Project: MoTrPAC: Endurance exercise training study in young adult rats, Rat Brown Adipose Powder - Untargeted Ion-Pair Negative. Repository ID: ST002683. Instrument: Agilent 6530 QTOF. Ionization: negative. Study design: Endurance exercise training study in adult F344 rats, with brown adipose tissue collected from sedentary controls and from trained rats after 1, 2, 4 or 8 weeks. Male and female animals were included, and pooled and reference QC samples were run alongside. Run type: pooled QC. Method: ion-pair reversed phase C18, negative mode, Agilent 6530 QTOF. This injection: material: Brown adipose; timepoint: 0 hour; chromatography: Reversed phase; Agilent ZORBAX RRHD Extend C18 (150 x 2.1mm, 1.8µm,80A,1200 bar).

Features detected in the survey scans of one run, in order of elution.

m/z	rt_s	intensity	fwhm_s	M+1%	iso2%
375.108	79	2.3e3	4	-	-
392.202	80	9.6e3	4	-	-
649.298	80	9.3e3	4	-	-
904.369	80	8.4e3	4	-	-
255.077	80	7.3e3	4	-	-
261.132	80	7.2e3	4	-	-
118.052	80	5.3e3	8	-	-
310.126	80	4.9e3	6	-	-
166.029	80	4.8e3	4	-	-
307.115	80	4.7e3	7	-	-
642.231	80	4.4e3	4	-	-
174.089	80	3.7e3	5	-	-
291.045	80	3.6e3	3	-	-
542.146	80	3.5e3	4	-	-
708.222	80	2.9e3	3	31	-
131.082	80	2.2e3	6	-	-
164.039	80	2.2e3	5	-	-
664.212	80	2.1e3	4	-	-
298.115	80	2.0e3	8	-	-
228.064	80	1.9e3	4	-	-
397.117	81	8.5e3	4	29	-
427.127	81	6.6e3	4	-	-
614.192	81	6.3e3	4	-	-
458.193	81	5.9e3	4	-	-
1045.009	81	5.0e3	5	-	-
489.177	81	4.7e3	4	-	-
277.060	81	4.6e3	5	-	-
157.038	81	3.4e3	6	-	-
457.139	81	2.8e3	4	-	-
405.121	81	2.6e3	7	-	-
426.134	81	2.4e3	4	-	-
283.114	82	7.4e3	5	-	-
430.150	82	3.3e3	4	-	-
280.103	82	2.8e3	7	-	-
472.179	82	2.4e3	5	-	-
480.180	82	1.9e3	4	-	-
518.157	82	1.9e3	5	-	-
313.129	83	7.9e3	4	-	-
139.985	83	6.9e3	6	-	-
665.215	83	2.2e3	5	-	-
271.107	83	2.0e3	9	-	-
173.094	84	6.3e3	5	-	-
469.131	84	2.6e3	4	-	-
303.132	84	2.2e3	6	-	-
78.960	85	8.7e3	19	-	-
168.043	85	6.2e3	15	-	-
103.041	85	5.6e3	5	-	-
253.095	85	3.9e3	4	-	-
343.127	85	3.5e3	5	-	-
307.073	85	3.2e3	7	-	-
416.143	85	2.4e3	4	-	-
269.123	85	2.2e3	5	-	-
299.055	85	2.0e3	13	-	-
404.127	85	1.9e3	5	-	-
59.015	86	7.2e3	16	-	-
281.126	86	7.0e3	5	-	-
299.137	86	6.0e3	6	-	-
464.098	86	5.5e3	6	-	-
281.032	86	5.4e3	5	-	-
304.154	86	5.1e3	6	-	-
411.168	86	4.1e3	6	-	-
611.144	86	3.7e3	8	-	-
354.108	86	3.5e3	8	-	-
416.181	86	3.5e3	5	-	-
359.153	86	3.4e3	8	-	-
422.151	86	2.8e3	6	-	-
356.103	86	2.7e3	9	-	-
448.094	86	2.4e3	5	-	-
982.992	86	2.3e3	47	-	-
120.085	86	2.2e3	8	-	-
132.924	86	2.2e3	7	-	-
368.077	86	2.1e3	7	-	-
399.111	86	1.9e3	5	-	-
260.149	87	7.0e3	7	-	-
284.090	87	4.9e3	9	-	-
287.008	87	3.0e3	19	-	-
393.193	87	2.9e3	5	-	-
214.182	87	2.8e3	7	-	-
493.169	87	2.7e3	9	-	-
398.211	87	2.4e3	4	-	-
265.166	87	2.3e3	8	-	-
341.151	87	2.1e3	8	-	-
412.116	87	2.1e3	6	-	-
359.124	87	2.1e3	7	-	-
89.025	87	2.0e3	16	-	-
413.121	87	2.0e3	9	-	-
296.135	88	6.9e3	7	-	-
274.062	88	4.9e3	10	-	-
418.140	88	4.2e3	7	-	-
361.080	88	3.5e3	9	-	-
423.152	88	3.0e3	8	-	-
349.093	88	2.6e3	7	-	-
417.135	88	2.5e3	6	-	-
331.119	88	2.4e3	9	-	-
442.076	88	2.2e3	10	-	-
198.075	89	6.4e3	10	-	-
301.151	89	5.5e3	7	-	-
274.060	89	4.7e3	10	-	-
336.136	89	3.7e3	9	-	-
355.060	89	3.1e3	10	-	-
436.110	89	2.6e3	9	-	-
292.034	89	2.3e3	11	-	-
382.059	89	2.0e3	8	-	-
379.052	89	2.0e3	12	-	-
203.092	90	4.5e3	5	-	-
356.065	90	2.9e3	10	-	-
367.101	90	2.2e3	9	-	-
459.046	90	2.2e3	6	-	-
232.013	90	2.0e3	11	-	-
459.050	91	2.2e3	9	-	-
458.043	91	2.0e3	6	-	-
360.075	91	1.9e3	11	-	-
810.162	93	2.1e3	12	-	-
377.044	93	2.0e3	10	-	-
647.163	94	2.0e3	4	-	-
605.116	95	3.5e3	15	-	-
320.075	95	3.5e3	16	-	-
486.079	95	2.6e3	16	-	-
253.095	95	2.1e3	6	-	-
627.097	96	3.0e3	15	-	-
649.076	96	2.1e3	7	-	-
768.116	96	2.1e3	16	-	-
444.032	97	5.2e3	9	-	-
281.031	98	5.6e3	9	-	-
337.956	98	3.1e3	12	-	-
239.937	98	3.0e3	9	-	-
378.999	98	2.8e3	12	-	-
255.953	98	2.4e3	10	-	-
481.986	98	2.1e3	9	-	-
319.983	99	6.3e3	13	-	-
222.015	99	4.6e3	18	-	-
298.001	99	2.9e3	10	-	-
383.097	99	2.7e3	6	-	-
385.015	99	2.6e3	6	-	-
422.965	99	2.4e3	9	-	-
461.002	99	2.0e3	8	-	-
400.981	100	3.9e3	34	-	-
477.972	100	2.6e3	22	-	-
460.000	100	2.2e3	12	-	-
419.959	100	2.0e3	18	-	-
401.986	101	4.4e3	24	-	-
302.065	101	3.3e3	12	-	-
395.971	102	2.2e3	18	-	-
577.947	102	2.1e3	25	-	-
243.063	103	3.2e3	7	-	-
483.988	103	3.1e3	23	-	-
495.944	103	2.3e3	22	-	-
269.009	103	1.9e3	9	-	-
308.966	103	1.9e3	8	-	-
326.001	104	2.5e3	26	-	-
195.998	105	1.9e3	4	-	-
470.038	106	2.8e3	9	-	-
488.015	106	2.5e3	8	-	-
494.939	107	2.6e3	21	-	-
306.033	108	4.4e3	8	-	-
148.044	108	3.7e3	8	-	-
230.047	108	2.6e3	9	-	-
61.989	108	2.3e3	21	-	-
388.036	109	3.2e3	10	-	-
226.084	110	8.5e3	13	19	-
481.991	110	2.3e3	10	-	-
565.990	110	2.0e3	19	-	-
286.104	111	2.5e3	8	-	-
481.985	111	2.4e3	20	-	-
496.955	111	2.1e3	15	-	-
474.969	112	8.5e3	26	18	46
143.992	112	4.0e3	14	-	-
146.966	112	2.7e3	23	-	-
223.020	112	2.6e3	23	-	-
208.985	112	2.5e3	16	-	-
368.921	112	2.3e3	18	-	-
300.010	112	2.3e3	20	-	-
316.979	113	6.8e3	28	-	-
422.999	113	3.2e3	25	-	-
318.977	113	2.7e3	29	-	-
364.001	113	2.6e3	25	-	-
436.947	113	2.2e3	24	-	-
387.027	114	3.4e3	24	-	-
656.950	114	3.1e3	26	-	-
516.954	114	3.0e3	24	51	-
394.961	114	2.8e3	21	-	-
532.925	114	2.6e3	20	-	-
378.905	114	2.2e3	18	-	-
560.982	114	2.1e3	14	-	-
463.975	114	2.0e3	19	-	-
398.982	115	9.3e3	27	17	-
562.988	115	3.5e3	22	-	-
580.983	115	3.0e3	21	-	-
714.958	115	2.9e3	20	62	-
658.947	115	2.8e3	22	63	-
505.001	115	2.3e3	24	-	-
480.985	116	8.1e3	27	-	-
456.997	116	7.5e3	19	20	16
206.011	116	4.4e3	24	-	-
558.970	116	4.1e3	25	-	-
482.983	116	3.7e3	24	-	-
281.997	116	2.9e3	17	-	-
614.925	116	2.7e3	15	-	-
732.931	116	2.2e3	13	-	-
539.001	117	6.7e3	21	25	-
